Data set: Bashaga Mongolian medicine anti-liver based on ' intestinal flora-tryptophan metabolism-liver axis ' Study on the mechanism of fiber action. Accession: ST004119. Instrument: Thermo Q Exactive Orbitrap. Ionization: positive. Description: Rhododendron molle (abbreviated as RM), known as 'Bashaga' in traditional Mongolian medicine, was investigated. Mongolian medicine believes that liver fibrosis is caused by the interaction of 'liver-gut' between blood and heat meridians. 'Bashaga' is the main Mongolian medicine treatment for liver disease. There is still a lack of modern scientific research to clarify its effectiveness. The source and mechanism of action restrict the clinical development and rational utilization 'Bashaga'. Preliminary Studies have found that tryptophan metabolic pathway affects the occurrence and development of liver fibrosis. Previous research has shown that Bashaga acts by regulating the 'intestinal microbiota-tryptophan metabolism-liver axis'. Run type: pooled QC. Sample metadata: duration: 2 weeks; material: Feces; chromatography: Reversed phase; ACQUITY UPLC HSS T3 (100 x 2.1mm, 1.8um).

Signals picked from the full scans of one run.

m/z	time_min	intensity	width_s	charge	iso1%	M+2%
176.9721	2.28	5.9e5	45	-	-	-
180.9900	2.28	5.0e5	67	-	-	-
186.9565	2.28	4.5e5	25	-	-	-
140.9959	2.28	4.2e5	49	-	-	-
303.1552	2.31	1.6e6	17	-	-	-
231.0977	2.31	6.8e5	17	-	-	-
246.1337	2.35	2.4e6	10	-	-	-
212.0920	2.35	2.4e6	21	-	-	-
150.0777	2.35	2.3e6	6	-	-	-
274.0923	2.35	2.2e6	8	-	-	-
168.0657	2.35	2.2e6	14	-	-	-
195.1131	2.35	2.2e6	12	-	-	-
274.1400	2.35	2.1e6	15	-	-	-
329.1709	2.35	2.0e6	12	-	-	-
273.1446	2.35	2.0e6	16	-	-	-
289.1396	2.35	2.0e6	12	-	-	-
110.0354	2.35	2.0e6	6	-	-	-
238.1552	2.35	1.9e6	8	-	-	-
134.0603	2.35	1.9e6	8	-	-	-
286.1287	2.35	1.8e6	8	-	-	-
223.1078	2.35	1.7e6	8	-	-	-
283.1291	2.35	1.7e6	21	-	-	-
186.1239	2.35	1.7e6	8	-	-	-
229.1549	2.35	1.6e6	12	-	-	-
224.0918	2.35	1.5e6	8	-	-	-
190.1076	2.35	1.5e6	10	-	-	-
174.1127	2.35	1.5e6	8	-	-	-
268.1545	2.35	1.5e6	6	-	-	-
268.1181	2.35	1.5e6	6	-	-	-
242.1025	2.35	1.5e6	17	-	-	-
304.1504	2.35	1.5e6	12	-	-	-
171.1130	2.35	1.5e6	16	-	-	-
202.1440	2.35	1.4e6	12	-	-	-
231.1341	2.35	1.4e6	8	-	-	-
276.1343	2.35	1.4e6	6	-	-	-
204.0870	2.35	1.4e6	12	-	-	-
211.1080	2.35	1.4e6	21	-	-	-
245.1134	2.35	1.3e6	8	-	-	-
303.1189	2.35	1.3e6	12	-	-	-
247.1654	2.35	1.3e6	6	-	-	-
256.1182	2.35	1.3e6	19	-	-	-
174.0764	2.35	1.3e6	12	-	-	-
238.0712	2.35	1.3e6	8	-	-	-
204.1235	2.35	1.3e6	21	-	-	-
269.1610	2.35	1.2e6	8	-	-	-
254.1137	2.35	1.2e6	8	-	-	-
226.0712	2.35	1.2e6	8	-	-	-
393.2864	2.35	1.2e6	6	-	-	-
181.0973	2.35	1.2e6	6	-	-	-
282.1337	2.35	1.1e6	10	-	-	-
199.1080	2.35	1.1e6	21	-	-	-
288.1553	2.35	1.1e6	6	-	-	-
280.1756	2.35	1.1e6	8	-	-	-
126.0553	2.35	1.1e6	17	-	-	-
302.1349	2.35	1.1e6	12	-	-	-
126.0917	2.35	1.0e6	8	-	-	-
114.0554	2.35	1.0e6	10	-	-	-
143.1181	2.35	1.0e6	6	-	-	-
238.1075	2.35	9.7e5	19	-	-	-
200.1284	2.35	9.7e5	8	-	-	-
305.1345	2.35	9.6e5	8	-	-	-
291.1379	2.35	9.5e5	6	-	-	-
296.0991	2.35	9.4e5	12	-	-	-
226.1188	2.35	9.4e5	12	-	-	-
426.1975	2.35	9.4e5	12	-	-	-
266.0886	2.35	9.2e5	10	-	-	-
234.0984	2.35	9.1e5	8	-	-	-
156.0770	2.35	9.1e5	19	-	-	-
371.1817	2.35	9.0e5	8	-	-	-
342.1663	2.35	8.6e5	21	-	-	-
169.0974	2.35	8.6e5	23	-	-	-
316.1505	2.35	8.3e5	8	-	-	-
216.1233	2.35	8.3e5	8	-	-	-
264.1344	2.35	8.2e5	10	-	-	-
318.1550	2.35	8.1e5	6	-	-	-
232.1004	2.35	8.1e5	8	-	-	-
275.1603	2.35	8.1e5	12	-	-	-
123.0556	2.35	8.1e5	10	-	-	-
140.1071	2.35	8.0e5	8	-	-	-
155.0340	2.35	7.9e5	16	-	-	-
246.0974	2.35	7.6e5	10	-	-	-
268.1291	2.35	7.6e5	12	-	-	-
232.1182	2.35	7.5e5	10	-	-	-
127.0393	2.35	7.5e5	21	-	-	-
186.1127	2.35	7.5e5	14	-	-	-
158.1177	2.35	7.4e5	12	-	-	-
373.1973	2.35	7.4e5	6	-	-	-
320.1455	2.35	7.4e5	10	-	-	-
172.0970	2.35	7.2e5	12	-	-	-
224.1396	2.35	7.1e5	14	-	-	-
218.1027	2.35	7.0e5	19	-	-	-
341.1711	2.35	7.0e5	40	-	-	-
256.0817	2.35	6.7e5	16	-	-	-
258.1452	2.35	6.7e5	14	-	-	-
147.1130	2.35	6.6e5	19	-	-	-
140.0344	2.35	6.6e5	10	-	-	-
175.1192	2.35	6.5e5	10	-	-	-
228.0979	2.35	6.5e5	10	-	-	-
278.1240	2.35	6.4e5	18	-	-	-
230.1501	2.35	6.3e5	8	-	-	-
315.1553	2.35	6.1e5	23	-	-	-
277.1395	2.35	6.0e5	17	-	-	-
292.1396	2.35	5.9e5	8	-	-	-
197.0925	2.35	5.8e5	14	-	-	-
222.1126	2.35	5.8e5	23	-	-	-
185.1287	2.35	5.5e5	29	-	-	-
334.1609	2.35	5.2e5	14	-	-	-
284.0991	2.35	5.0e5	16	-	-	-
102.1283	2.35	4.8e5	17	-	-	-
317.2184	2.35	4.6e5	10	-	-	-
282.1201	2.35	4.5e5	6	-	-	-
110.0605	2.35	4.5e5	15	-	-	-
115.0394	2.35	4.4e5	6	-	-	-
159.1132	2.35	4.3e5	10	-	-	-
157.1338	2.35	4.2e5	6	-	-	-
298.1401	2.35	4.0e5	15	-	-	-
361.1721	2.35	3.7e5	12	-	-	-
157.0974	2.35	3.7e5	14	-	-	-
258.1088	2.35	3.7e5	10	-	-	-
262.1399	2.35	3.7e5	10	-	-	-
336.1658	2.35	3.6e5	8	-	-	-
290.1240	2.35	3.5e5	10	-	-	-
112.0398	2.35	3.4e5	8	-	-	-
258.1337	2.35	3.4e5	10	-	-	-
142.0501	2.35	3.3e5	6	-	-	-
233.1133	2.35	3.3e5	16	-	-	-
306.1550	2.35	3.0e5	12	-	-	-
260.1971	2.38	2.3e6	12	-	-	-
130.0502	2.38	2.2e6	10	-	-	-
213.1236	2.38	2.0e6	15	-	-	-
218.0848	2.38	1.5e6	8	-	-	-
291.1552	2.38	1.4e6	10	-	-	-
244.1292	2.38	1.4e6	17	-	-	-
215.1029	2.38	1.4e6	12	-	-	-
268.0932	2.38	1.3e6	10	-	-	-
270.0974	2.38	1.1e6	8	-	-	-
205.1185	2.38	1.1e6	8	-	-	-
300.1446	2.38	1.1e6	10	-	-	-
190.0712	2.38	1.1e6	15	-	-	-
257.1497	2.38	1.1e6	12	-	-	-
286.1401	2.38	1.0e6	17	-	-	-
128.0709	2.38	7.5e5	25	-	-	-
201.1236	2.38	7.5e5	23	-	-	-
314.1711	2.38	7.2e5	21	-	-	-
289.1506	2.38	7.0e5	8	-	-	-
236.1131	2.38	6.6e5	12	-	-	-
276.1557	2.38	5.8e5	15	-	-	-
256.0928	2.38	5.8e5	8	-	-	-
333.1771	2.38	5.6e5	19	-	-	-
187.1443	2.38	5.2e5	17	-	-	-
172.0607	2.38	5.1e5	14	-	-	-
255.1452	2.38	4.9e5	15	-	-	-
114.0667	2.38	4.5e5	37	-	-	-
228.0869	2.38	4.1e5	29	-	-	-
218.1140	2.38	3.9e5	8	-	-	-
112.9673	2.38	3.8e5	50	-	-	-
183.0767	2.38	3.4e5	10	-	-	-
117.9600	2.38	3.2e5	42	-	-	-
359.1816	2.38	3.1e5	21	-	-	-
332.1452	2.38	2.7e5	10	-	-	-
172.1083	2.42	2.2e6	10	-	-	-
233.1498	2.42	1.4e6	10	-	-	-
497.1983	2.42	1.4e6	10	-	-	-
240.0868	2.42	1.3e6	12	-	-	-
121.0652	2.42	1.2e6	8	-	-	-
175.1080	2.42	8.2e5	12	-	-	-
274.1036	2.42	8.0e5	10	-	-	-
170.0926	2.42	6.4e5	8	-	-	-
255.0978	2.42	4.6e5	14	-	-	-
278.1601	2.42	4.4e5	14	-	-	-
148.0606	2.42	3.1e5	23	-	-	-
274.1289	2.42	2.5e5	29	-	-	-
194.1179	2.45	2.2e6	10	-	-	-
160.0971	2.45	2.0e6	10	-	-	-
212.1032	2.45	1.7e6	12	-	-	-
224.1284	2.45	1.7e6	10	-	-	-
167.1181	2.45	1.5e6	10	-	-	-
288.2031	2.45	1.5e6	12	-	-	-
190.1440	2.45	1.5e6	13	-	-	-
137.1075	2.45	1.5e6	10	-	-	-
221.1287	2.45	1.3e6	8	-	-	-
262.1111	2.45	1.2e6	8	-	-	-
313.1759	2.45	9.1e5	23	-	-	-
213.1348	2.45	9.1e5	8	-	-	-
324.1921	2.45	9.0e5	10	-	-	-
242.1137	2.45	8.3e5	21	-	-	-
256.1294	2.45	8.1e5	25	-	-	-
270.1340	2.45	7.8e5	17	-	-	-
151.0617	2.45	7.7e5	10	-	-	-
287.1239	2.45	7.7e5	18	-	-	-
294.2178	2.45	7.3e5	8	-	-	-
240.1344	2.45	7.1e5	17	-	-	-
342.1550	2.45	7.0e5	17	-	-	-
210.0764	2.45	5.9e5	23	-	-	-
303.1663	2.45	5.9e5	12	-	-	-
185.0924	2.45	5.8e5	18	-	-	-
129.1026	2.45	5.4e5	17	-	-	-
232.1294	2.45	5.3e5	14	-	-	-
316.1014	2.45	5.1e5	12	-	-	-
111.0446	2.45	4.8e5	17	-	-	-
294.1548	2.45	4.5e5	12	-	-	-
254.1865	2.45	4.3e5	12	-	-	-
357.1657	2.45	3.7e5	17	-	-	-
327.1554	2.45	3.4e5	34	-	-	-
229.1186	2.48	1.6e6	19	-	-	-
214.1188	2.48	1.4e6	19	-	-	-
148.0395	2.48	1.2e6	13	-	-	-
253.0821	2.48	1.1e6	10	-	-	-
239.1029	2.48	1.1e6	15	-	-	-
298.1765	2.48	1.0e6	17	-	-	-
194.0815	2.48	1.0e6	17	-	-	-
241.1185	2.48	9.9e5	21	-	-	-
183.1131	2.48	9.6e5	10	-	-	-
218.1390	2.48	9.6e5	19	-	-	-
198.0764	2.48	9.4e5	19	-	-	-
142.0865	2.48	9.2e5	13	-	-	-
216.1346	2.48	8.8e5	15	-	-	-
271.1294	2.48	7.7e5	17	-	-	-
257.1135	2.48	7.6e5	19	-	-	-
269.1136	2.48	7.5e5	13	-	-	-
312.1449	2.48	6.8e5	21	-	-	-
228.1234	2.48	6.7e5	29	-	-	-
284.1609	2.48	6.6e5	23	-	-	-
285.1561	2.48	6.3e5	17	-	-	-
282.1452	2.48	6.1e5	19	-	-	-
230.1027	2.48	6.1e5	21	-	-	-
300.1557	2.48	5.9e5	23	-	-	-
309.1448	2.48	5.4e5	25	-	-	-
153.0660	2.48	5.0e5	21	-	-	-
296.1608	2.48	5.0e5	31	-	-	-
301.1400	2.48	4.9e5	25	-	-	-
328.1503	2.48	4.4e5	17	-	-	-
312.1556	2.48	4.3e5	31	-	-	-
240.1709	2.48	4.1e5	8	-	-	-
208.0970	2.48	4.0e5	21	-	-	-
252.1346	2.48	3.8e5	15	-	-	-
310.1289	2.48	3.7e5	21	-	-	-
285.1086	2.48	2.9e5	10	-	-	-
355.1867	2.52	2.3e6	11	-	-	-
245.1499	2.52	1.8e6	23	-	-	-
285.1447	2.52	1.3e6	23	-	-	-
275.1240	2.52	1.2e6	8	-	-	-
184.1083	2.52	1.0e6	13	-	-	-
260.1497	2.52	9.4e5	10	-	-	-
310.1763	2.52	9.1e5	13	-	-	-
160.0760	2.52	7.2e5	8	-	-	-
354.2026	2.52	6.7e5	19	-	-	-
294.1815	2.52	6.2e5	11	-	-	-
312.1919	2.52	5.9e5	27	-	-	-
207.1131	2.52	5.6e5	21	-	-	-
265.1185	2.52	5.5e5	25	-	-	-
353.1709	2.52	5.2e5	15	-	-	-
193.0976	2.52	4.6e5	19	-	-	-
348.1765	2.52	4.5e5	10	-	-	-
339.1554	2.52	4.4e5	25	-	-	-
310.1400	2.52	4.2e5	17	-	-	-
369.1661	2.52	3.3e5	17	-	-	-
347.1451	2.52	3.2e5	19	-	-	-
244.1658	2.52	2.9e5	11	-	-	-
225.1236	2.55	2.2e6	23	-	-	-
228.1345	2.55	2.1e6	13	-	-	-
354.1519	2.55	1.8e6	8	-	-	-
253.1548	2.55	1.7e6	15	-	-	-
254.1389	2.55	1.7e6	11	-	-	-
513.3079	2.55	1.4e6	8	-	-	-
181.1338	2.55	1.3e6	11	-	-	-
280.1659	2.55	1.2e6	11	-	-	-
154.0865	2.55	1.2e6	8	-	-	-
288.1920	2.55	1.0e6	13	-	-	-
234.1239	2.55	1.0e6	11	-	-	-
241.1549	2.55	9.6e5	19	-	-	-
318.1660	2.55	9.4e5	21	-	-	-
332.1816	2.55	8.1e5	19	-	-	-
479.1879	2.55	7.9e5	13	-	-	-
318.2026	2.55	7.7e5	8	-	-	-
287.1603	2.55	7.1e5	21	-	-	-
266.1388	2.55	6.6e5	21	-	-	-
330.1659	2.55	5.5e5	21	-	-	-
316.1870	2.55	5.0e5	23	-	-	-
173.1288	2.55	4.8e5	25	-	-	-
263.1030	2.55	4.6e5	21	-	-	-
216.0870	2.55	4.6e5	25	-	-	-
299.1247	2.55	4.4e5	27	-	-	-
284.1496	2.55	4.2e5	29	-	-	-
289.1762	2.55	4.1e5	25	-	-	-
278.1503	2.55	4.0e5	11	-	-	-
281.1134	2.55	3.7e5	13	-	-	-
254.1502	2.55	3.6e5	21	-	-	-
308.1607	2.55	3.5e5	17	-	-	-
382.1971	2.55	3.4e5	38	-	-	-
122.0604	2.55	3.2e5	89	-	-	-
368.1821	2.55	3.0e5	21	-	-	-
298.1655	2.55	2.9e5	13	-	-	-
302.1712	2.55	2.9e5	17	-	-	-
293.1135	2.55	2.7e5	13	-	-	-
167.0566	2.59	2.0e6	8	-	-	-
252.1231	2.59	1.5e6	17	-	-	-
208.1335	2.59	1.5e6	10	-	-	-
360.2131	2.59	1.2e6	15	-	-	-
200.0920	2.59	1.2e6	10	-	-	-
346.1974	2.59	1.1e6	13	-	-	-
295.1293	2.59	8.4e5	10	-	-	-
272.1607	2.59	7.9e5	17	-	-	-
115.9645	2.59	7.5e5	61	-	-	-
270.1452	2.59	7.2e5	25	-	-	-
238.1440	2.59	6.1e5	13	-	-	-
323.1602	2.59	5.9e5	19	-	-	-
371.1928	2.59	5.6e5	10	-	-	-
259.1654	2.59	5.5e5	23	-	-	-
337.1761	2.59	5.3e5	28	-	-	-
359.1932	2.59	5.3e5	8	-	-	-
364.2229	2.59	4.5e5	13	-	-	-
284.1246	2.59	4.2e5	21	-	-	-
311.1243	2.59	4.1e5	19	-	-	-
139.0755	2.59	4.0e5	25	-	-	-
315.1917	2.59	3.4e5	13	-	-	-
237.0871	2.59	2.8e5	13	-	-	-
352.1506	2.59	2.5e5	21	-	-	-
149.0600	2.63	2.3e6	11	-	-	-
248.1142	2.63	2.0e6	8	-	-	-
227.9955	2.63	1.6e6	6	-	-	-
103.0548	2.63	1.5e6	6	-	-	-
131.0494	2.63	1.4e6	8	-	-	-
199.1444	2.63	8.5e5	17	-	-	-
343.1866	2.63	8.4e5	23	-	-	-
338.1709	2.63	8.2e5	11	-	-	-
329.1821	2.63	7.7e5	23	-	-	-
213.1600	2.63	6.5e5	13	-	-	-
206.1178	2.63	6.2e5	6	-	-	-
350.1713	2.63	5.8e5	13	-	-	-
355.1500	2.63	5.7e5	15	-	-	-
214.1077	2.63	5.7e5	35	-	-	-
282.1816	2.63	5.4e5	15	-	-	-
221.0921	2.63	4.8e5	15	-	-	-
326.1712	2.63	4.8e5	40	-	-	-
325.1396	2.63	4.6e5	27	-	-	-
180.0658	2.63	4.4e5	25	-	-	-
344.1815	2.63	4.4e5	34	-	-	-
294.1336	2.63	4.0e5	17	-	-	-
235.1078	2.63	4.0e5	23	-	-	-
107.0496	2.63	3.4e5	10	-	-	-
212.1285	2.63	3.4e5	23	-	-	-
164.1072	2.63	3.1e5	8	-	-	-
195.0654	2.63	1.9e5	19	-	-	-
202.1076	2.66	1.9e6	13	-	-	-
246.1450	2.66	1.7e6	25	-	-	-
243.1342	2.66	1.6e6	17	-	-	-
184.0971	2.66	1.1e6	15	-	-	-
355.1977	2.66	1.1e6	8	-	-	-
148.1123	2.66	9.8e5	10	-	-	-
242.1500	2.66	9.8e5	10	-	-	-
218.0927	2.66	9.2e5	10	-	-	-
143.1181	2.66	8.5e5	10	-	-	-
219.1131	2.66	8.3e5	13	-	-	-
301.1760	2.66	6.4e5	23	-	-	-
199.9756	2.66	6.3e5	44	-	-	-
236.1282	2.66	5.2e5	21	-	-	-
270.1927	2.66	4.3e5	11	-	-	-
258.1339	2.66	3.7e5	25	-	-	-
307.1293	2.66	3.5e5	19	-	-	-
326.2074	2.66	3.4e5	44	-	-	-
318.1452	2.66	3.3e5	17	-	-	-
369.2024	2.66	3.2e5	8	-	-	-
260.1131	2.66	3.1e5	10	-	-	-
347.1926	2.66	2.5e5	19	-	-	-
410.1922	2.66	2.1e5	15	-	-	-
154.0501	2.69	2.1e6	10	-	-	-
116.0711	2.69	1.8e6	25	-	-	-
216.1234	2.69	9.3e5	13	-	-	-
277.1758	2.69	8.7e5	8	-	-	-
110.5222	2.69	7.6e5	17	-	-	-
140.0708	2.69	7.4e5	25	-	-	-
299.1715	2.69	6.6e5	13	-	-	-
362.2079	2.69	4.4e5	13	-	-	-
317.1820	2.69	4.4e5	23	-	-	-
389.2030	2.69	4.3e5	17	-	-	-
155.0705	2.69	3.4e5	15	-	-	-
371.1451	2.69	2.4e5	15	-	-	-
138.0916	2.69	2.3e5	25	-	-	-
254.1025	2.73	2.1e6	11	-	-	-
314.2075	2.73	1.1e6	13	-	-	-
339.1918	2.73	1.1e6	13	-	-	-
302.2076	2.73	8.4e5	32	-	-	-
274.1764	2.73	7.4e5	11	-	-	-
290.1712	2.73	7.1e5	11	-	-	-
293.1497	2.73	5.8e5	23	-	-	-
246.0801	2.73	5.2e5	9	-	-	-
156.1022	2.73	5.0e5	23	-	-	-
280.1547	2.73	5.0e5	13	-	-	-
366.1659	2.73	4.6e5	13	-	-	-
352.1864	2.73	4.3e5	28	-	-	-
255.1704	2.73	4.0e5	19	-	-	-
183.0767	2.73	3.9e5	11	-	-	-
250.2015	2.73	3.9e5	17	-	-	-
295.2017	2.73	3.3e5	11	-	-	-
204.1597	2.73	3.1e5	15	-	-	-
370.1136	2.73	3.0e5	8	-	-	-
192.1021	2.73	3.0e5	23	-	-	-
380.1817	2.73	2.9e5	13	-	-	-
321.1555	2.73	2.6e5	13	-	-	-
